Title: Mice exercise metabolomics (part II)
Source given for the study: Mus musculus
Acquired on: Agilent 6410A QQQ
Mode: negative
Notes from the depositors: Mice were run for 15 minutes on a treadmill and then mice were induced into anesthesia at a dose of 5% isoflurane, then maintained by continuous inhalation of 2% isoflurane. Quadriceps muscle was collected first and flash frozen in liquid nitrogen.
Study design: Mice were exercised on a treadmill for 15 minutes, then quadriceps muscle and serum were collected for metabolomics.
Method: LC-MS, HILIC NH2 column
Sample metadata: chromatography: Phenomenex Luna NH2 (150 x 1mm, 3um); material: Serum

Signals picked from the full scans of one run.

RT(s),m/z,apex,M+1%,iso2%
1401,255.828,8.0e2,-,-
1402,191.023,1.4e3,-,-
1402,283.266,1.3e3,-,-
1402,176.047,1.3e3,-,-
1402,257.820,8.3e2,-,-
1403,380.910,9.5e2,-,-
1403,297.827,9.0e2,-,-
1404,196.908,1.3e3,-,-
1404,157.125,1.0e3,-,-
1405,132.941,8.0e2,-,-
1406,318.891,8.9e2,-,-
1407,155.949,1.6e3,-,-
1407,162.842,1.3e3,-,-
1408,196.911,9.0e2,-,-
1408,299.823,8.8e2,-,-
1409,116.969,8.2e2,-,-
1410,198.957,1.2e3,-,-
1412,174.957,2.7e3,-,-
1413,157.129,1.2e3,-,-
1413,294.890,8.2e2,-,-
1414,247.045,2.9e3,17,44
1414,332.917,1.3e3,-,-
1414,370.872,8.6e2,-,-
1415,196.907,1.3e3,-,-
1415,257.821,1.2e3,-,-
1416,260.921,1.2e3,-,-
1417,214.917,1.4e3,25,-
1417,331.921,9.6e2,-,-
1417,329.925,9.1e2,-,-
1417,257.825,9.1e2,-,-
1417,289.914,8.5e2,-,-
1418,283.271,1.3e3,-,-
1419,195.814,1.5e3,-,-
1420,209.937,1.5e3,-,-
1420,372.975,1.4e3,-,-
1420,155.952,1.3e3,-,-
1422,310.905,2.1e3,-,-
1423,287.917,1.8e3,-,-
1423,272.886,1.6e3,-,-
1423,261.059,9.7e2,-,-
1424,255.235,3.0e3,-,-
1424,274.885,1.4e3,-,-
1425,311.913,1.5e3,-,-
1425,297.826,1.0e3,-,-
1425,285.100,9.1e2,-,-
1426,234.925,3.1e3,-,-
1426,335.906,1.8e3,-,-
1427,255.237,2.8e3,-,-
1428,173.960,2.3e3,-,-
1428,155.948,1.3e3,-,-
1428,191.024,1.2e3,-,-
1428,299.823,1.1e3,-,-
1428,318.890,8.4e2,-,-
1429,249.039,1.3e3,-,-
1429,261.062,1.0e3,-,-
1429,199.810,9.4e2,-,-
1430,314.910,1.9e3,-,-
1430,176.049,1.5e3,-,-
1430,193.059,8.5e2,-,-
1431,257.928,2.1e3,-,-
1431,283.267,1.3e3,28,-
1433,173.963,2.4e3,-,-
1433,440.875,1.6e3,-,-
1433,209.940,1.4e3,-,-
1433,195.813,1.3e3,-,-
1433,186.978,1.1e3,-,-
1433,156.949,1.1e3,-,-
1434,395.870,1.1e3,-,-
1434,297.829,1.0e3,-,-
1434,208.075,9.6e2,-,-
1435,259.926,1.6e3,-,-
1435,214.919,1.6e3,-,-
1435,162.845,9.7e2,-,-
1438,197.812,1.6e3,-,-
1438,155.953,1.4e3,-,-
1438,380.913,9.2e2,-,-
1439,306.078,1.9e3,31,-
1439,397.868,1.3e3,-,-
1439,352.862,8.5e2,-,-
1441,249.042,1.3e3,-,-
1441,248.978,1.1e3,-,-
1441,293.896,8.5e2,-,-
1442,364.893,2.4e3,-,-
1442,329.929,9.3e2,-,-
1442,157.124,7.9e2,-,-
1443,276.937,1.2e3,-,-
1443,230.917,9.2e2,-,-
1443,997.018,8.2e2,-,-
1444,255.237,2.8e3,24,-
1444,290.910,9.5e2,-,-
1444,257.824,9.3e2,-,-
1444,370.870,9.3e2,-,-
1444,1040.038,9.1e2,38,-
1445,195.814,1.4e3,-,-
1445,395.867,8.0e2,-,-
1449,249.037,1.1e3,-,-
1449,274.881,9.9e2,-,-
1449,248.975,9.8e2,-,-
1450,287.915,1.8e3,-,-
1450,259.924,1.6e3,-,-
1450,289.909,7.8e2,-,-
1452,156.947,1.2e3,-,-
1453,214.917,1.6e3,-,-
1453,414.878,1.0e3,-,-
1454,314.907,2.0e3,-,-
1454,474.845,1.7e3,-,-
1454,283.267,1.4e3,-,-
1454,157.127,1.3e3,-,-
1456,335.904,2.0e3,-,-
1456,332.919,1.6e3,-,-
1456,249.042,1.5e3,-,-
1457,297.827,1.1e3,-,-
1458,160.845,1.4e3,-,-
1458,261.057,9.2e2,-,-
1458,329.924,9.1e2,-,-
1459,338.899,1.4e3,-,-
1459,272.886,1.4e3,-,-
1459,194.909,1.0e3,-,-
1459,186.976,7.9e2,-,-
1460,257.930,2.4e3,-,-
1460,162.844,1.0e3,-,-
1461,209.937,1.6e3,-,-
1462,313.909,1.0e3,-,-
1462,289.911,9.7e2,-,-
1463,197.811,1.4e3,-,-
1463,274.885,1.0e3,-,-
1463,398.864,1.0e3,-,-
1464,143.111,8.4e2,-,-
1465,297.822,9.8e2,-,-
1466,249.038,1.4e3,-,-
1466,332.917,1.4e3,-,-
1466,880.022,9.2e2,-,-
1468,331.926,9.5e2,-,-
1469,310.909,1.7e3,-,-
1469,211.936,8.5e2,-,-
1469,370.873,7.8e2,-,-
1470,337.902,2.1e3,-,-
1470,214.920,1.5e3,-,-
1470,395.874,9.7e2,-,-
1470,208.076,8.4e2,-,-
1471,255.825,9.4e2,-,-
1472,173.961,2.4e3,-,-
1472,313.913,1.4e3,-,-
1472,176.052,1.1e3,-,-
1472,194.908,1.0e3,-,-
1473,247.045,3.2e3,-,-
1473,234.927,2.7e3,-,-
1473,260.921,1.4e3,-,-
1473,197.813,1.3e3,-,-
1473,248.978,1.1e3,-,-
1473,439.878,9.4e2,-,-
1473,290.911,8.8e2,-,-
1474,311.912,1.8e3,-,-
1474,191.023,1.2e3,-,-
1474,198.958,1.2e3,-,-
1475,196.908,1.3e3,-,-
1475,156.947,1.2e3,-,-
1475,157.127,1.2e3,-,-
1475,352.859,9.9e2,-,-
1476,209.937,1.5e3,-,-
1476,261.058,1.1e3,-,-
1477,233.928,3.5e3,-,-
1477,396.868,3.3e3,-,-
1477,292.895,3.1e3,-,-
1477,335.905,1.9e3,-,-
1477,162.841,1.3e3,-,-
1477,395.869,1.0e3,-,-
1477,318.891,7.8e2,-,-
1478,214.916,1.5e3,-,-
1479,197.811,1.3e3,-,-
1479,331.920,1.0e3,-,-
1479,372.976,9.9e2,-,-
1479,199.808,8.7e2,-,-
1479,487.285,8.0e2,-,-
1480,195.813,1.2e3,-,-
1480,372.972,1.2e3,-,-
1480,534.812,9.3e2,49,-
1481,214.919,1.5e3,-,-
1481,414.878,1.0e3,-,-
1481,191.027,9.8e2,-,-
1482,314.908,2.5e3,-,-
1482,59.017,1.2e3,-,-
1483,234.928,3.2e3,-,-
1483,276.933,1.3e3,-,-
1483,398.867,8.9e2,-,-
1483,475.846,7.9e2,-,-
1484,330.921,3.1e3,-,-
1484,257.927,2.3e3,-,-
1484,193.059,8.2e2,-,-
1484,325.020,8.0e2,-,-
1485,155.950,1.4e3,-,-
1485,248.974,1.2e3,-,-
1485,162.839,1.0e3,-,-
1485,194.907,8.4e2,-,-
1486,518.853,9.7e2,-,-
1486,198.960,8.9e2,-,-
1486,255.827,8.2e2,-,-
1487,289.918,8.4e2,-,-
1488,233.926,3.4e3,-,-
1488,255.236,2.8e3,-,-
1488,247.042,2.8e3,-,-
1488,329.925,9.3e2,-,-
1489,395.873,1.1e3,-,-
1491,292.892,3.0e3,20,25
1491,297.825,1.2e3,-,-
1491,156.949,1.0e3,-,-
1493,260.927,1.3e3,-,-
1493,261.056,1.0e3,-,-
1494,272.889,1.3e3,-,-
1494,397.869,1.1e3,-,-
1495,214.916,1.5e3,-,-
1495,196.906,1.1e3,-,-
1495,442.866,9.7e2,-,-
1497,338.904,1.3e3,-,-
1497,313.915,1.2e3,-,-
1498,364.896,2.3e3,24,60
1499,234.928,3.2e3,-,-
1499,318.896,7.8e2,-,-
1500,283.270,1.3e3,-,-
1500,194.912,1.2e3,-,-
1501,136.940,3.4e3,-,-
1501,311.915,1.4e3,-,-
1501,331.924,8.6e2,-,-
1502,395.868,1.0e3,-,-
1503,197.813,1.4e3,-,-
1503,352.865,8.0e2,-,-
1504,157.130,1.4e3,-,-
1504,248.980,1.0e3,-,-
1504,162.845,9.7e2,-,-
1504,274.882,8.9e2,-,-
1505,233.931,3.4e3,-,-
1505,174.960,2.3e3,-,-
1505,209.940,1.7e3,-,-
1506,310.904,2.0e3,-,-
1506,442.871,1.2e3,-,-
1506,186.978,9.7e2,-,-
1508,259.927,1.6e3,-,-
1508,338.900,1.5e3,-,-
1508,195.818,1.3e3,-,-
1508,276.937,1.2e3,-,-
1508,208.077,1.0e3,-,-
1509,155.950,1.4e3,-,-
1509,297.825,1.1e3,-,-
1510,474.845,2.0e3,-,-
1510,337.904,1.9e3,-,-
1510,257.927,1.9e3,-,-
1510,209.937,1.6e3,-,-
1510,518.853,1.1e3,-,-
1510,285.102,1.1e3,-,-
1511,136.943,3.6e3,-,-
1511,196.911,1.3e3,-,-
1511,297.829,1.0e3,-,-
1512,335.906,2.1e3,-,-
1513,274.888,1.0e3,-,-
1513,395.873,8.4e2,-,-
1514,332.920,1.7e3,-,-
1514,176.049,1.2e3,-,-
1514,198.958,8.3e2,-,-
1515,366.890,1.6e3,-,-
1516,156.953,1.2e3,-,-
1518,209.939,1.4e3,-,-
1518,260.923,1.1e3,-,-
1518,257.825,8.8e2,-,-
1518,315.906,8.2e2,-,-
1519,261.062,1.3e3,-,-
1519,194.943,8.2e2,-,-
1520,313.910,1.2e3,-,-
1520,248.975,1.2e3,-,-
1520,157.125,1.0e3,-,-
1521,255.827,1.0e3,-,-
1523,337.900,1.9e3,-,-
1523,325.023,1.0e3,-,-
1525,259.924,1.6e3,-,-
1525,370.872,9.4e2,-,-
1525,256.240,7.9e2,-,-
1526,397.867,1.0e3,-,-
1528,247.046,3.4e3,-,-
1528,335.905,2.2e3,-,-
1528,155.953,1.4e3,-,-
1529,364.891,2.4e3,-,-
1530,332.921,1.6e3,-,-
1531,234.926,3.1e3,-,-
1531,257.927,1.9e3,-,-
1531,214.918,1.4e3,-,-
1531,318.892,8.5e2,-,-
1532,292.895,3.1e3,-,-
1532,162.842,1.2e3,-,-
1532,558.067,8.6e2,-,-
1533,283.271,1.3e3,-,-
1534,248.978,1.3e3,-,-
1534,297.827,1.2e3,-,-
1534,116.965,1.0e3,-,-
1534,257.820,9.2e2,-,-
1535,364.895,2.3e3,-,-
1535,287.915,2.2e3,-,-
1535,197.812,1.5e3,-,-
1535,456.833,9.4e2,-,-
1536,174.959,2.5e3,-,-
1536,338.905,1.5e3,-,-
1536,214.922,1.3e3,-,-
1536,289.918,9.9e2,-,-
1537,173.962,2.5e3,-,-
1537,274.885,1.1e3,-,-
1538,338.899,1.4e3,-,-
1538,255.826,1.0e3,-,-
1538,398.867,8.3e2,-,-
1539,259.927,1.6e3,-,-
1540,199.809,9.7e2,-,-
1542,160.844,1.2e3,-,-
1542,487.286,8.1e2,-,-
1543,260.925,1.3e3,-,-
1543,285.103,1.1e3,-,-
1543,156.948,1.0e3,-,-
1544,261.061,1.0e3,-,-
1544,198.958,9.5e2,-,-
1544,230.918,8.6e2,-,-
1545,276.933,1.3e3,-,-
1545,157.127,1.2e3,-,-
1545,257.820,8.8e2,-,-
1547,332.920,1.6e3,-,-
1547,283.267,1.4e3,-,-
1547,289.912,8.0e2,-,-
1548,255.823,1.1e3,-,-
1549,194.939,9.6e2,-,-
1549,318.888,8.1e2,-,-
1550,285.097,1.1e3,-,-
1551,233.928,3.4e3,-,-
1551,136.940,3.4e3,-,-
1551,176.047,1.6e3,-,-
1552,325.025,8.0e2,-,-
1553,257.925,2.0e3,-,-
1553,337.901,1.9e3,-,-
1553,197.809,1.6e3,-,-
1553,352.861,1.1e3,-,-
1554,255.235,3.3e3,-,-
1554,209.935,1.4e3,-,-
1554,306.082,1.3e3,-,-
1554,290.911,8.0e2,-,-
1555,274.887,1.2e3,-,-
1555,191.021,1.0e3,-,-
1555,395.870,8.4e2,-,-
1557,311.915,1.4e3,-,-
1557,255.827,1.2e3,-,-
1558,195.814,1.4e3,-,-
1558,156.949,1.3e3,-,-
1559,209.939,1.8e3,-,-
1559,186.975,1.1e3,-,-
1560,176.050,1.4e3,-,-
1560,332.922,1.3e3,-,-
1561,143.111,7.9e2,-,-
1562,233.925,2.9e3,-,-
1562,261.060,1.1e3,-,-
1562,880.024,9.1e2,-,-
1562,558.063,8.8e2,-,-
1562,329.926,8.5e2,-,-
1563,257.928,2.3e3,-,-
1563,115.076,8.0e2,-,-
1564,306.077,1.1e3,-,-
1565,214.918,1.5e3,-,-
1565,197.812,1.4e3,-,-
1565,196.907,1.4e3,-,-
1565,325.020,1.1e3,-,-
1565,59.017,1.0e3,-,-
1565,289.910,8.9e2,-,-
1565,211.936,8.8e2,-,-
1566,260.922,1.0e3,-,-
1567,310.906,2.0e3,-,-
1567,259.923,1.6e3,-,-
1567,311.911,1.5e3,-,-
1567,194.908,1.2e3,-,-
1567,191.020,8.4e2,-,-
1568,330.922,3.1e3,-,-
1568,366.891,1.4e3,-,-
1568,518.851,9.7e2,-,-
1569,247.044,3.6e3,22,-
1569,396.868,3.3e3,-,-
1569,314.907,2.2e3,-,-
1569,174.955,2.2e3,-,-
1569,253.018,8.6e2,-,-
1571,439.878,8.4e2,-,-
1572,234.925,3.1e3,-,-
1572,364.891,2.3e3,-,-
1572,274.880,9.9e2,-,-
1573,440.874,1.7e3,-,-
1574,292.892,3.0e3,-,-
1574,160.845,1.1e3,-,-
1574,289.914,8.6e2,-,-
1575,1040.037,1.6e3,-,-
1575,806.991,1.3e3,-,-
1575,162.840,1.3e3,-,-
1575,705.993,1.1e3,-,-
1575,208.072,9.2e2,-,-
1578,176.057,1.2e3,-,-
1578,299.837,9.0e2,-,-
1579,247.057,3.4e3,-,-
1579,234.937,3.1e3,-,-
1579,173.970,2.6e3,-,-
1579,219.860,7.8e2,-,-
1583,157.134,9.9e2,-,-
1584,1040.038,1.0e3,-,-
